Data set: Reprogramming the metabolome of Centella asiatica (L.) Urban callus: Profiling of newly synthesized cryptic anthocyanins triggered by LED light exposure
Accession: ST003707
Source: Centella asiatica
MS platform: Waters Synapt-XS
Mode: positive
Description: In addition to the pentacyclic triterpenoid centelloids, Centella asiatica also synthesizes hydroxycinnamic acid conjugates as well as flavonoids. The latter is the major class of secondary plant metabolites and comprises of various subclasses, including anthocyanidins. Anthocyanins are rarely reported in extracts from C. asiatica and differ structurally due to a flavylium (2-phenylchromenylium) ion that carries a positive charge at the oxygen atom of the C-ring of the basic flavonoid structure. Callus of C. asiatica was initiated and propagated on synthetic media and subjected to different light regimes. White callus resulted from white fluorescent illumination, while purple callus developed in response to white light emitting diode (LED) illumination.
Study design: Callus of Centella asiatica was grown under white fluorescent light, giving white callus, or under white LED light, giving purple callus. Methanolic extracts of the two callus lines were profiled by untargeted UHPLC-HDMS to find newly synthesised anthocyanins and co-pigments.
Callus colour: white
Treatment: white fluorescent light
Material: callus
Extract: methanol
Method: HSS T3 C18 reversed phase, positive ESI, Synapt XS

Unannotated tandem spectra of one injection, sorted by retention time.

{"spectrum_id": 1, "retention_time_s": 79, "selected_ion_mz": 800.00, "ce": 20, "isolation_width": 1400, "mass_to_charge": [118.097, 163.060, 163.072, 325.126, 325.143, 325.156], "y": [100, 7, 33, 1, 5, 4]}

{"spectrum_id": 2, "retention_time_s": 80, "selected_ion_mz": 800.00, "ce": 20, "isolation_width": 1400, "mass_to_charge": [118.095, 119.101, 145.060, 163.072, 298.167], "y": [100, 11, 11, 31, 5]}

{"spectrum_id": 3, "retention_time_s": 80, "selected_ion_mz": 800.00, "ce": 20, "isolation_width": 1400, "mass_to_charge": [118.097, 119.097, 119.101, 163.071, 163.085], "y": [100, 9, 8, 26, 7]}

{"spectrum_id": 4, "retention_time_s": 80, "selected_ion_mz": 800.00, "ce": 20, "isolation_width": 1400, "mass_to_charge": [118.096, 163.060, 163.074], "y": [100, 9, 31]}

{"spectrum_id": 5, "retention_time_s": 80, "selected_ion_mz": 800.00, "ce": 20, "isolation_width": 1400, "mass_to_charge": [118.096, 163.071, 163.080, 325.132, 325.141], "y": [100, 30, 22, 5, 5]}

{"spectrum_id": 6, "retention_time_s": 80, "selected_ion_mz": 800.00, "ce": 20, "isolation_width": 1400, "mass_to_charge": [118.097, 163.072], "y": [100, 49]}

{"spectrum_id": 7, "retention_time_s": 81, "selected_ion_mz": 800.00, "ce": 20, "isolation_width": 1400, "mass_to_charge": [118.096, 145.058, 145.063, 163.074, 365.132, 365.145], "y": [100, 16, 19, 85, 11, 7]}

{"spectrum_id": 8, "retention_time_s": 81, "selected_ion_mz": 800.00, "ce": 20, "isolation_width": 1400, "mass_to_charge": [118.095, 163.075, 325.132, 325.154], "y": [100, 52, 6, 7]}

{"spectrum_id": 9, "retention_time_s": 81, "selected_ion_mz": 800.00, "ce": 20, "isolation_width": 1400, "mass_to_charge": [118.096, 163.074], "y": [100, 58]}

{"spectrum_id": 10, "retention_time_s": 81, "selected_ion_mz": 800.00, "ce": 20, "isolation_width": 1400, "mass_to_charge": [118.095, 145.062, 148.072, 163.072], "y": [75, 30, 21, 100]}

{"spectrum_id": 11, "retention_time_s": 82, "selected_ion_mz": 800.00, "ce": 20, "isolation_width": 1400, "mass_to_charge": [118.097, 163.072], "y": [74, 100]}

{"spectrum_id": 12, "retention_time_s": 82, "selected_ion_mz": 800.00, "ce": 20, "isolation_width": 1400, "mass_to_charge": [118.095, 163.071], "y": [72, 100]}
